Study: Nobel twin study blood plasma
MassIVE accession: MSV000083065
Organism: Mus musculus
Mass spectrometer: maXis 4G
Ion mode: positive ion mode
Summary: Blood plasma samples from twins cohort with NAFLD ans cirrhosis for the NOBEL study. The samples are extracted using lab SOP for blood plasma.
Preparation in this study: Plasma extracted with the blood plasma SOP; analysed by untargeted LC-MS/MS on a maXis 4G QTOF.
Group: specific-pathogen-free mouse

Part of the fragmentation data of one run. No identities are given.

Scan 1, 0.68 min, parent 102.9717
84.9614 [1000]; 88.0228 [212]; 97.0290 [216]

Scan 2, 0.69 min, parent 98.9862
81.9612 [70]; 84.9606 [76]; 94.0258 [32]; 96.9957 [64]; 98.9846 [1000]

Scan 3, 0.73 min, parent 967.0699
212.9159 [124]; 243.9443 [114]; 370.9759 [134]; 413.9420 [169]; 415.0273 [124]; 420.4464 [169]; 469.9034 [179]; 531.0056 [156]; 631.4838 [160]; 677.9725 [121]; 922.0022 [1000]; 922.9977 [104]; 923.0532 [195]; 956.4957 [143]

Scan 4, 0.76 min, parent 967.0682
229.9271 [105]; 247.9355 [93]; 321.9208 [216]; 322.9261 [102]; 358.9462 [77]; 431.9419 [130]; 433.9307 [148]; 491.8358 [89]; 580.9908 [77]; 586.7688 [102]; 857.7906 [80]; 922.0125 [1000]; 923.0090 [216]; 923.0651 [93]

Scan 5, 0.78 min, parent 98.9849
98.9854 [1000]; 99.0464 [120]

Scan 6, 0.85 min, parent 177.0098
84.9608 [1000]; 102.9727 [252]; 129.9360 [142]; 130.9654 [134]; 131.0197 [165]; 131.0661 [173]; 132.0459 [264]; 133.9991 [138]; 134.0592 [138]; 149.0129 [677]; 158.0569 [205]; 161.0023 [161]; 167.0052 [189]; 167.0189 [244]

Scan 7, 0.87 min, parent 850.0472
175.9919 [58]; 236.9754 [48]; 245.9403 [65]; 258.9603 [65]; 319.9337 [59]; 320.9161 [44]; 675.9879 [168]; 676.9841 [54]; 695.9848 [63]; 807.9976 [1000]; 809.0052 [193]; 850.0415 [100]

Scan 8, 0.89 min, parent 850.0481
83.0224 [86]; 164.9583 [59]; 175.9841 [59]; 248.9207 [72]; 299.9276 [90]; 319.9337 [147]; 399.8874 [52]; 564.9526 [53]; 675.9769 [164]; 693.9930 [51]; 714.9855 [57]; 808.0024 [1000]; 809.0008 [244]; 850.0531 [82]

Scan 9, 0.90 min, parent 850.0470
185.0441 [66]; 212.9129 [56]; 228.9122 [116]; 236.9652 [68]; 245.9182 [66]; 319.9293 [62]; 431.9522 [62]; 448.9288 [59]; 546.7070 [56]; 675.9854 [59]; 723.3005 [57]; 807.9984 [1000]; 809.0106 [124]; 810.0175 [56]

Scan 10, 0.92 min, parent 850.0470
155.9814 [76]; 245.9328 [54]; 297.9335 [74]; 317.9485 [53]; 319.9303 [58]; 328.9655 [66]; 431.9505 [53]; 543.9611 [51]; 675.9802 [70]; 676.9766 [74]; 808.0039 [1000]; 809.0044 [338]; 809.9955 [53]; 850.0517 [148]

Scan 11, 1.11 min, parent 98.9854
98.1012 [130]; 98.9851 [1000]

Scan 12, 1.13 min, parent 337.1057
166.0868 [64]; 199.8745 [197]; 230.9651 [153]; 231.0151 [64]; 237.0625 [108]; 248.9288 [149]; 258.9294 [44]; 260.9674 [120]; 291.0650 [44]; 298.8816 [125]; 304.8505 [133]; 337.1072 [1000]

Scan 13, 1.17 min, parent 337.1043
135.9458 [172]; 155.8995 [128]; 198.8637 [117]; 219.8644 [99]; 223.8745 [70]; 228.8609 [55]; 245.0417 [128]; 248.9792 [132]; 282.9699 [117]; 294.9562 [125]; 337.1030 [1000]

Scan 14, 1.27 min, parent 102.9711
84.9610 [1000]; 85.0285 [64]; 95.0476 [62]; 97.0313 [176]; 102.9707 [204]

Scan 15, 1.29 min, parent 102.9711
84.9611 [1000]; 85.0298 [95]; 88.0254 [152]; 90.0195 [61]

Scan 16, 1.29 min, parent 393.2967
158.9319 [135]; 159.9728 [110]; 186.1400 [121]; 188.9955 [117]; 247.8908 [221]; 268.9345 [138]; 280.7915 [117]; 298.9417 [100]; 307.0113 [93]; 311.1563 [103]; 312.9457 [110]; 320.9867 [114]; 345.3698 [100]; 393.2950 [1000]

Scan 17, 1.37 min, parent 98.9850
84.9664 [158]; 97.0276 [109]; 98.9860 [1000]

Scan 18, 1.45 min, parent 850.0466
175.9907 [40]; 232.9172 [50]; 237.9395 [40]; 299.9290 [49]; 317.9413 [41]; 319.9333 [101]; 471.9608 [45]; 543.9478 [41]; 608.2834 [41]; 675.9843 [153]; 807.9985 [1000]; 808.9966 [262]; 809.0827 [44]; 850.0474 [177]

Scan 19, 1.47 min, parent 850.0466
236.9591 [62]; 245.9335 [88]; 303.0107 [60]; 317.9300 [51]; 319.9350 [115]; 471.9655 [43]; 675.9880 [47]; 808.0032 [1000]; 808.9969 [71]; 810.0031 [50]; 850.0430 [127]

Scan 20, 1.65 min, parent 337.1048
85.1047 [128]; 158.9990 [117]; 170.9325 [128]; 187.0060 [128]; 209.0726 [132]; 210.9552 [148]; 246.9178 [132]; 264.0065 [132]; 283.0173 [183]; 284.0762 [156]; 320.6635 [152]; 329.2059 [148]; 331.2280 [198]; 337.1019 [1000]

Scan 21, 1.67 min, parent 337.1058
113.0802 [145]; 143.0058 [145]; 186.9625 [117]; 194.9194 [160]; 222.0425 [109]; 231.9396 [98]; 239.0458 [160]; 276.9685 [145]; 293.1396 [148]; 297.1123 [121]; 301.0190 [129]; 328.8927 [125]; 331.2119 [234]; 337.1043 [1000]

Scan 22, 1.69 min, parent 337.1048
123.0783 [114]; 179.0651 [98]; 188.1272 [76]; 190.9072 [132]; 216.9313 [79]; 221.0338 [73]; 229.0837 [101]; 250.2608 [98]; 264.8791 [79]; 283.1078 [66]; 311.3811 [189]; 321.7839 [76]; 335.1803 [63]; 337.1072 [1000]

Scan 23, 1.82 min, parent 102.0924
79.0178 [93]; 84.9610 [1000]; 85.0610 [64]; 88.0244 [93]; 97.0302 [151]; 102.0908 [893]

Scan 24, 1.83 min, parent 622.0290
227.9258 [23]; 245.9369 [40]; 247.9345 [32]; 289.9414 [22]; 311.9475 [24]; 331.9509 [27]; 393.9700 [35]; 413.9844 [34]; 455.9887 [34]; 475.9918 [21]; 477.9929 [25]; 540.0065 [102]; 558.0167 [32]; 622.0284 [1000]

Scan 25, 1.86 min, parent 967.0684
156.8724 [96]; 175.9913 [162]; 408.7790 [135]; 434.0252 [135]; 444.9054 [156]; 488.8387 [117]; 523.7604 [138]; 565.9648 [99]; 573.7973 [93]; 789.9989 [147]; 913.5979 [90]; 922.0050 [1000]; 922.2445 [99]; 922.9885 [123]

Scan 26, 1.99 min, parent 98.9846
79.5227 [120]; 98.9842 [1000]

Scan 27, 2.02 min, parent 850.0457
227.9331 [53]; 228.9098 [53]; 245.9332 [66]; 246.9204 [62]; 317.9438 [51]; 339.9507 [72]; 359.9419 [52]; 543.9647 [63]; 589.8036 [60]; 604.3087 [51]; 675.9979 [81]; 808.0007 [1000]; 809.0020 [118]; 850.0412 [118]

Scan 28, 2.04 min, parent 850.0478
173.9890 [58]; 215.9684 [74]; 236.9636 [64]; 259.9768 [58]; 267.9359 [68]; 299.9253 [88]; 319.9290 [66]; 320.9290 [58]; 431.9641 [91]; 675.9788 [103]; 808.0000 [1000]; 808.9908 [214]; 810.0118 [80]; 850.0394 [204]

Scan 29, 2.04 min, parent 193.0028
84.9610 [657]; 89.9444 [199]; 100.9910 [276]; 123.9622 [249]; 128.9840 [646]; 135.0462 [475]; 136.9518 [199]; 138.0744 [210]; 146.9981 [376]; 157.0135 [348]; 163.9384 [249]; 164.9919 [193]; 174.9948 [260]; 193.0020 [1000]

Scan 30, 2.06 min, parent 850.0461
225.9275 [51]; 227.9261 [96]; 287.9720 [42]; 319.9331 [45]; 460.9950 [45]; 475.9524 [42]; 563.9715 [54]; 656.4651 [47]; 675.9813 [175]; 739.4570 [47]; 756.7100 [47]; 808.0016 [1000]; 809.0082 [155]; 850.0408 [158]

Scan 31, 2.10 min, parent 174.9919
81.0690 [154]; 84.9611 [923]; 98.0690 [193]; 100.9907 [228]; 102.9734 [174]; 106.9908 [139]; 118.9446 [147]; 130.9695 [158]; 131.0031 [471]; 146.9960 [1000]; 161.0648 [147]; 165.0092 [286]; 167.0361 [151]; 169.9497 [143]

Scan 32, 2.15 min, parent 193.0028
84.9592 [540]; 100.9916 [212]; 102.9707 [164]; 119.0904 [159]; 129.9916 [208]; 130.9963 [155]; 135.0442 [208]; 135.9456 [177]; 147.0020 [234]; 148.9782 [190]; 149.0745 [150]; 166.9841 [283]; 172.9490 [181]; 193.0027 [1000]

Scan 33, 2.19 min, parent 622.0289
229.9220 [21]; 245.9364 [36]; 274.9333 [22]; 287.9466 [22]; 289.9441 [29]; 331.9525 [28]; 393.9662 [35]; 413.9726 [22]; 455.9898 [26]; 475.9947 [26]; 477.9910 [27]; 540.0081 [104]; 558.0151 [33]; 622.0297 [1000]

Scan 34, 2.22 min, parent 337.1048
114.9548 [116]; 124.0842 [120]; 131.0043 [131]; 154.9620 [147]; 182.9603 [155]; 202.9603 [199]; 212.9726 [139]; 221.0340 [151]; 226.9379 [143]; 232.8845 [183]; 239.2373 [131]; 272.8863 [116]; 335.0846 [124]; 337.1040 [1000]

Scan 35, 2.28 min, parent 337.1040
117.0919 [88]; 159.1200 [137]; 207.0354 [117]; 230.8545 [147]; 269.9891 [147]; 276.9615 [85]; 278.2141 [107]; 280.0540 [111]; 281.8828 [94]; 301.9355 [143]; 307.8960 [88]; 308.9059 [81]; 327.0077 [127]; 337.1060 [1000]

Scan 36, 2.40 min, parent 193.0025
84.9612 [1000]; 86.1003 [164]; 100.9908 [133]; 107.0488 [124]; 130.9656 [306]; 136.9578 [170]; 146.9967 [195]; 165.0067 [272]; 174.9823 [155]; 181.0010 [139]; 182.9667 [127]; 182.9929 [127]; 183.0169 [133]; 193.0042 [489]

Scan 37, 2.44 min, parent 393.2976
155.9191 [119]; 177.9272 [99]; 219.9325 [139]; 225.0228 [95]; 268.9694 [139]; 310.9404 [95]; 314.9807 [105]; 319.2068 [112]; 325.8632 [88]; 327.1590 [88]; 330.7891 [102]; 334.9477 [224]; 357.1021 [126]; 393.2957 [1000]

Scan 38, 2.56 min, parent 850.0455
175.9915 [68]; 228.9079 [66]; 231.0204 [66]; 319.9369 [122]; 320.9156 [143]; 387.9559 [82]; 523.9606 [75]; 667.3745 [71]; 675.9727 [141]; 712.2892 [74]; 758.8751 [77]; 808.0015 [1000]; 809.0130 [336]; 850.0455 [358]

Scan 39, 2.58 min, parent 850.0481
185.9449 [62]; 223.9311 [55]; 295.9405 [56]; 319.9355 [117]; 451.9539 [68]; 462.0232 [71]; 488.7159 [56]; 563.9639 [109]; 635.9915 [75]; 675.9793 [75]; 808.0021 [1000]; 808.9976 [216]; 810.0039 [62]; 850.0456 [143]

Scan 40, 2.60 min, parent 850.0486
206.9911 [56]; 209.9550 [53]; 228.9292 [116]; 229.9368 [57]; 245.9384 [63]; 299.9319 [76]; 339.9398 [96]; 414.7280 [55]; 587.2745 [84]; 627.7730 [53]; 675.9293 [55]; 808.0000 [1000]; 808.9979 [132]; 850.0472 [170]

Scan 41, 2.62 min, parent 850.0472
228.9086 [193]; 232.8895 [99]; 245.9392 [113]; 254.9747 [109]; 299.9282 [91]; 319.9377 [93]; 341.7606 [97]; 359.9526 [97]; 543.9762 [99]; 563.9748 [119]; 675.9750 [169]; 807.9930 [1000]; 809.0010 [271]; 850.0564 [288]

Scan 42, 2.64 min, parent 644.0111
254.9155 [54]; 368.9731 [42]; 396.9137 [50]; 416.7962 [66]; 462.2760 [47]; 483.3233 [56]; 484.8247 [47]; 486.9988 [109]; 502.3381 [66]; 515.2237 [51]; 546.3997 [62]; 587.8373 [38]; 588.2084 [51]; 644.0115 [1000]

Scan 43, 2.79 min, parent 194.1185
89.0619 [83]; 113.9468 [74]; 118.9453 [90]; 119.0024 [83]; 135.0440 [197]; 144.9210 [92]; 146.9373 [159]; 148.9754 [74]; 154.9943 [98]; 162.0667 [90]; 164.9761 [105]; 183.0128 [76]; 191.0283 [85]; 194.1203 [1000]

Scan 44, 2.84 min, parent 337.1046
123.0859 [105]; 179.0262 [90]; 185.9135 [77]; 203.0517 [167]; 212.8263 [102]; 218.0349 [173]; 219.9981 [118]; 226.9997 [81]; 227.9936 [149]; 250.8595 [99]; 295.1002 [87]; 330.2311 [102]; 330.9702 [93]; 337.1033 [1000]

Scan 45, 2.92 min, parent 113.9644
82.0183 [194]; 90.9532 [215]; 95.0862 [134]; 97.0651 [158]; 99.0192 [97]; 100.9424 [348]; 113.9672 [1000]

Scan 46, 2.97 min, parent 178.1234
84.9601 [69]; 123.9631 [61]; 128.9484 [61]; 131.0033 [171]; 131.9999 [75]; 146.0212 [73]; 149.0134 [126]; 150.0228 [61]; 154.9951 [63]; 155.0403 [59]; 159.0855 [96]; 163.1306 [83]; 167.0242 [210]; 178.1228 [1000]

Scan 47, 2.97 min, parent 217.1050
100.9889 [65]; 102.9738 [140]; 116.9547 [90]; 135.9236 [79]; 146.9970 [71]; 147.0318 [100]; 149.0145 [75]; 152.9566 [107]; 168.9270 [69]; 174.9933 [123]; 178.0322 [75]; 193.0047 [213]; 195.0127 [96]; 217.1057 [1000]

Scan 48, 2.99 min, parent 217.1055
100.9922 [153]; 128.9862 [125]; 134.0896 [116]; 134.9295 [104]; 157.0223 [144]; 159.0329 [107]; 174.9893 [110]; 193.0032 [229]; 195.0218 [98]; 195.9450 [92]; 195.9671 [128]; 196.0213 [101]; 211.0115 [101]; 217.1049 [1000]

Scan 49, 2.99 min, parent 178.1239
84.9621 [135]; 91.0604 [111]; 107.0166 [78]; 112.9921 [78]; 115.9615 [70]; 119.0544 [240]; 131.0008 [129]; 132.0026 [178]; 132.0418 [86]; 146.9609 [170]; 149.0105 [72]; 158.9599 [127]; 159.9452 [74]; 178.1246 [1000]

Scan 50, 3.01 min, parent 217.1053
77.0405 [81]; 100.9930 [91]; 106.9895 [106]; 119.0036 [101]; 128.9916 [139]; 130.9805 [93]; 155.1040 [83]; 155.9935 [91]; 167.0196 [86]; 174.0905 [113]; 175.9995 [91]; 193.0043 [207]; 194.9405 [96]; 217.1073 [1000]

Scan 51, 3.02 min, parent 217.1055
100.9343 [53]; 120.0584 [44]; 125.9870 [52]; 128.9872 [145]; 146.9624 [43]; 161.9594 [59]; 170.9940 [50]; 174.9497 [44]; 180.9865 [59]; 181.0855 [47]; 188.9257 [54]; 193.0017 [146]; 211.0148 [112]; 217.1052 [1000]

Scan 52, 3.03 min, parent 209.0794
84.9641 [224]; 107.0490 [109]; 143.9951 [59]; 149.0181 [65]; 149.0609 [174]; 164.0077 [125]; 165.0639 [90]; 166.9282 [78]; 166.9877 [128]; 173.9913 [140]; 196.9181 [122]; 204.8272 [65]; 205.9432 [150]; 209.0812 [1000]

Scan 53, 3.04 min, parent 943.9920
299.3350 [85]; 375.9684 [90]; 391.1948 [107]; 408.4419 [96]; 455.4536 [68]; 597.9327 [75]; 608.1245 [120]; 638.1613 [70]; 645.3099 [117]; 682.5843 [70]; 725.3545 [75]; 772.6898 [70]; 802.9523 [81]; 943.9934 [1000]

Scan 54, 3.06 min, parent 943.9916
175.0240 [96]; 278.9170 [115]; 444.9577 [105]; 462.8523 [131]; 486.7178 [118]; 566.9903 [125]; 595.7155 [112]; 618.7379 [102]; 675.9315 [102]; 677.9686 [112]; 694.3043 [185]; 714.8309 [134]; 774.7148 [156]; 943.9897 [1000]

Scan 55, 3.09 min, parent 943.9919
199.1000 [84]; 220.0228 [77]; 373.0232 [77]; 400.7697 [77]; 502.7553 [82]; 639.3788 [107]; 643.7693 [107]; 706.6679 [82]; 763.7614 [89]; 778.6924 [103]; 790.3873 [72]; 804.3024 [89]; 818.8709 [89]; 943.9909 [1000]

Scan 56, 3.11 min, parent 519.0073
240.9953 [124]; 243.9382 [128]; 245.9314 [124]; 256.8852 [138]; 257.9612 [171]; 292.9916 [151]; 302.8958 [128]; 349.8662 [128]; 404.7290 [141]; 434.4936 [164]; 465.8866 [134]; 498.4900 [557]; 507.4927 [1000]; 516.4984 [154]

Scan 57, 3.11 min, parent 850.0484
282.9713 [60]; 299.9251 [72]; 319.9291 [113]; 354.2920 [67]; 472.9419 [95]; 583.9681 [72]; 640.7554 [57]; 676.9720 [64]; 706.4119 [63]; 741.8692 [56]; 747.3726 [67]; 807.9988 [1000]; 808.9993 [254]; 850.0377 [340]

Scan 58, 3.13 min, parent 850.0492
448.8752 [46]; 471.9452 [50]; 563.9714 [45]; 655.9735 [48]; 808.0009 [1000]; 809.0038 [199]; 850.0504 [295]

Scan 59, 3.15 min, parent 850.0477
208.9660 [100]; 245.9431 [83]; 250.9116 [80]; 320.9154 [101]; 409.9478 [87]; 451.9551 [94]; 462.0062 [83]; 500.4326 [80]; 613.3818 [80]; 634.2631 [80]; 675.9730 [96]; 808.0001 [1000]; 809.0030 [386]; 850.0386 [315]

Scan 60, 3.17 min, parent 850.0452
175.9879 [65]; 227.9293 [42]; 245.9362 [61]; 246.9172 [115]; 299.9290 [84]; 486.9138 [47]; 543.9562 [51]; 592.0247 [43]; 634.8789 [51]; 655.9796 [44]; 675.9728 [59]; 807.9998 [1000]; 809.0041 [79]; 850.0407 [298]

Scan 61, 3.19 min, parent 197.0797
110.9711 [64]; 111.9953 [78]; 132.0234 [56]; 139.0714 [60]; 148.9767 [70]; 150.0843 [62]; 154.8899 [62]; 164.9988 [95]; 165.0198 [95]; 172.9953 [66]; 174.9726 [84]; 180.9426 [64]; 190.9624 [78]; 197.0800 [1000]

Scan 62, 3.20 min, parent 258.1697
82.9463 [413]; 91.0544 [375]; 97.0646 [450]; 123.0792 [438]; 123.1196 [613]; 131.0036 [400]; 145.1259 [413]; 165.0100 [425]; 172.9930 [375]; 179.0258 [675]; 197.0836 [1000]; 221.9611 [388]; 224.9860 [650]; 232.0183 [400]

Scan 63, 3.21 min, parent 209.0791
83.0521 [111]; 84.9635 [118]; 105.0704 [125]; 123.0824 [108]; 125.9878 [125]; 130.1524 [125]; 131.0054 [118]; 132.0085 [111]; 133.0311 [125]; 144.0012 [189]; 173.9834 [148]; 181.9486 [121]; 184.1218 [141]; 209.0790 [1000]

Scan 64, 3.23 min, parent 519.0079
165.9813 [146]; 189.9294 [174]; 198.9665 [150]; 281.9720 [154]; 284.9747 [166]; 300.9135 [162]; 357.4155 [154]; 364.9631 [150]; 372.9843 [158]; 389.0898 [146]; 394.9785 [174]; 478.8021 [154]; 498.4928 [1000]; 507.4912 [259]

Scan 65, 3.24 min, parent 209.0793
84.9621 [279]; 105.0327 [92]; 125.9818 [168]; 131.0005 [104]; 144.9802 [111]; 146.9980 [151]; 149.0176 [102]; 169.0165 [90]; 173.0991 [121]; 180.0469 [123]; 189.0406 [90]; 192.9210 [92]; 205.9651 [106]; 209.0779 [1000]

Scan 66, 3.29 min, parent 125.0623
81.0586 [98]; 84.9376 [80]; 84.9609 [1000]; 88.0225 [73]; 97.0080 [50]; 97.0710 [112]; 101.0189 [128]; 110.9778 [87]; 111.0389 [105]; 115.0277 [87]; 125.0636 [148]

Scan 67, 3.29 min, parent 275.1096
102.9817 [131]; 118.9331 [117]; 120.9710 [120]; 128.0584 [163]; 142.0717 [131]; 148.9686 [212]; 158.9608 [113]; 179.0202 [148]; 197.0169 [110]; 202.0195 [152]; 217.1031 [124]; 234.0132 [134]; 239.1269 [110]; 275.1087 [1000]

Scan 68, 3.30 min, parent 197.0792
97.0641 [143]; 115.9551 [97]; 123.0435 [393]; 125.0140 [83]; 132.9506 [110]; 135.0457 [110]; 138.0591 [97]; 139.0238 [83]; 142.9933 [133]; 149.9607 [70]; 159.0223 [73]; 174.9712 [160]; 195.0852 [353]; 197.0820 [1000]

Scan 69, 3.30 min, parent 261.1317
139.0085 [52]; 150.9350 [48]; 154.0061 [56]; 165.0106 [101]; 166.8554 [48]; 169.0228 [73]; 184.0720 [100]; 202.0717 [59]; 210.0806 [76]; 212.0385 [63]; 227.9887 [79]; 251.9289 [64]; 256.9623 [56]; 261.1322 [1000]

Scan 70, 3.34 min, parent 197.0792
83.0075 [87]; 113.9669 [87]; 123.0429 [233]; 126.9627 [152]; 130.9712 [131]; 133.1053 [99]; 136.9273 [161]; 139.0078 [99]; 147.0201 [119]; 150.0513 [81]; 153.0173 [113]; 162.9838 [125]; 172.9875 [93]; 197.0802 [1000]

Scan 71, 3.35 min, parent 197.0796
83.0085 [75]; 111.0875 [60]; 115.9628 [95]; 123.0424 [164]; 125.0209 [56]; 134.1052 [57]; 137.1009 [56]; 139.0735 [59]; 141.0546 [53]; 144.0430 [51]; 154.9797 [51]; 158.9391 [54]; 175.9786 [77]; 197.0802 [1000]

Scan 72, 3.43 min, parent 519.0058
183.0391 [185]; 225.0761 [185]; 226.9333 [194]; 229.9299 [189]; 295.8898 [172]; 344.8951 [172]; 362.9917 [220]; 408.9102 [220]; 474.3515 [185]; 485.3761 [234]; 498.4861 [317]; 498.9901 [242]; 507.5045 [1000]; 516.4990 [198]

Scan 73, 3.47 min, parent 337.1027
143.9719 [73]; 197.0531 [73]; 197.9194 [68]; 205.0267 [96]; 221.1163 [112]; 266.0876 [87]; 268.0602 [94]; 290.1294 [89]; 291.9798 [103]; 304.8939 [77]; 306.9597 [98]; 329.9605 [82]; 331.2174 [73]; 337.1060 [1000]

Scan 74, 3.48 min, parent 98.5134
80.0578 [801]; 96.0118 [1000]

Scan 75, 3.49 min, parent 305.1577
123.0776 [119]; 155.0202 [139]; 160.9019 [139]; 175.0315 [195]; 194.9926 [158]; 201.9843 [149]; 205.0052 [119]; 216.8687 [109]; 231.0456 [125]; 233.0701 [119]; 234.9741 [109]; 241.0586 [122]; 250.9504 [125]; 305.1614 [1000]

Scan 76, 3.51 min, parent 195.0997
103.0435 [82]; 104.0312 [76]; 123.0447 [86]; 123.0842 [80]; 123.9553 [68]; 138.0657 [90]; 153.9503 [82]; 157.0612 [76]; 162.0713 [86]; 170.9819 [100]; 172.9717 [70]; 173.9953 [82]; 174.0551 [84]; 195.1005 [1000]

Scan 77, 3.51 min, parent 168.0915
84.9601 [263]; 103.0428 [68]; 109.0665 [266]; 112.0492 [68]; 117.0386 [43]; 121.0512 [179]; 123.0802 [76]; 127.0754 [50]; 132.0632 [51]; 147.0656 [56]; 148.0746 [56]; 162.0104 [75]; 165.0428 [50]; 168.0915 [1000]

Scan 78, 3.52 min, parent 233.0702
93.0235 [84]; 129.0218 [221]; 133.0219 [80]; 135.0313 [88]; 147.0344 [200]; 187.0635 [131]; 190.9702 [90]; 192.0336 [135]; 193.9350 [92]; 194.9915 [80]; 205.0767 [570]; 223.0868 [534]; 224.0913 [129]; 233.0725 [1000]

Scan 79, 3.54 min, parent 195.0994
97.0690 [53]; 106.9536 [53]; 107.0244 [78]; 112.9460 [63]; 121.9686 [60]; 123.0464 [53]; 133.0888 [139]; 135.0456 [168]; 138.0760 [91]; 146.0603 [66]; 171.0091 [74]; 176.0918 [81]; 177.9818 [57]; 195.0997 [1000]

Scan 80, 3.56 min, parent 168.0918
84.9612 [1000]; 109.0644 [101]; 111.0459 [107]; 121.0529 [69]; 123.0138 [75]; 123.0773 [63]; 125.9890 [107]; 130.9997 [63]; 133.0231 [64]; 143.9963 [92]; 145.0558 [81]; 147.0504 [72]; 150.1247 [96]; 168.0899 [285]

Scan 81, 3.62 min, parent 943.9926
345.3475 [153]; 375.8966 [129]; 375.9324 [145]; 515.7355 [181]; 532.7936 [189]; 556.8719 [169]; 603.1625 [141]; 608.2498 [181]; 638.2069 [173]; 661.7786 [129]; 791.2068 [133]; 796.9133 [153]; 922.0076 [245]; 943.9944 [1000]

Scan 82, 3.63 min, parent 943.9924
80.9464 [134]; 290.9200 [148]; 363.3109 [134]; 422.8881 [137]; 498.3405 [151]; 528.3861 [176]; 586.7155 [130]; 672.8356 [148]; 719.8199 [127]; 728.3693 [130]; 775.5463 [151]; 784.7404 [222]; 876.4579 [166]; 943.9849 [1000]

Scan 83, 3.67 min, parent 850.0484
189.0412 [40]; 263.8591 [48]; 299.9204 [58]; 317.9375 [61]; 431.9777 [52]; 478.5352 [44]; 495.4311 [48]; 563.9533 [50]; 622.8419 [47]; 675.9726 [47]; 678.0005 [53]; 808.0004 [1000]; 809.0059 [214]; 850.0502 [208]

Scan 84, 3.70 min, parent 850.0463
227.9283 [87]; 236.9609 [66]; 245.9376 [87]; 247.7909 [62]; 249.9024 [61]; 276.9468 [61]; 320.9266 [52]; 451.9472 [66]; 622.5446 [59]; 661.7677 [52]; 808.0042 [1000]; 809.0022 [261]; 810.0021 [102]; 850.0408 [263]

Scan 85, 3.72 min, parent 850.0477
228.9089 [67]; 245.9345 [61]; 257.0197 [53]; 282.1371 [62]; 288.0000 [72]; 299.9220 [89]; 324.9297 [55]; 431.9544 [76]; 451.9576 [91]; 575.0430 [58]; 675.9877 [62]; 807.9969 [1000]; 808.9990 [246]; 850.0492 [143]

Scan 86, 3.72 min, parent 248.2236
93.0698 [118]; 106.0884 [1000]; 115.0083 [87]; 131.0022 [87]; 134.9769 [118]; 142.9945 [132]; 156.9833 [91]; 171.0124 [115]; 173.0797 [98]; 178.9902 [105]; 211.0542 [105]; 211.1410 [112]; 216.9672 [98]; 248.2211 [522]

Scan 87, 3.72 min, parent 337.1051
142.9697 [232]; 169.0142 [327]; 175.0298 [114]; 189.9738 [168]; 223.0933 [195]; 233.9846 [245]; 243.0536 [227]; 263.0316 [141]; 282.8730 [123]; 308.8898 [177]; 321.9132 [118]; 331.2196 [259]; 335.1572 [173]; 337.1015 [1000]

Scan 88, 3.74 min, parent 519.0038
144.9841 [206]; 167.8751 [189]; 219.0636 [276]; 244.9882 [171]; 251.1042 [175]; 271.0314 [237]; 362.0277 [193]; 431.9553 [290]; 442.4876 [351]; 451.4920 [197]; 454.9374 [276]; 485.2592 [206]; 498.4872 [1000]; 507.5244 [197]

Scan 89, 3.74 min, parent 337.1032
120.9350 [158]; 121.0332 [121]; 121.1058 [111]; 185.0162 [121]; 185.0603 [128]; 193.0987 [131]; 195.0958 [111]; 197.9816 [118]; 219.9619 [118]; 239.1018 [121]; 263.0144 [111]; 296.0051 [141]; 316.9955 [141]; 337.1030 [1000]

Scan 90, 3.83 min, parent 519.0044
163.9753 [185]; 217.9929 [219]; 271.1134 [245]; 272.1294 [185]; 325.0513 [189]; 341.9421 [189]; 357.9356 [176]; 414.0094 [202]; 416.9519 [185]; 424.0387 [180]; 451.4897 [271]; 498.4951 [1000]; 507.4978 [764]; 516.5005 [365]

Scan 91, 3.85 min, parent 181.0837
111.9683 [92]; 112.9570 [171]; 113.9634 [240]; 121.1033 [113]; 123.0408 [401]; 123.0760 [116]; 139.9662 [233]; 141.9639 [247]; 153.0940 [120]; 154.9827 [127]; 158.0243 [96]; 159.9685 [116]; 172.9832 [123]; 181.0827 [1000]
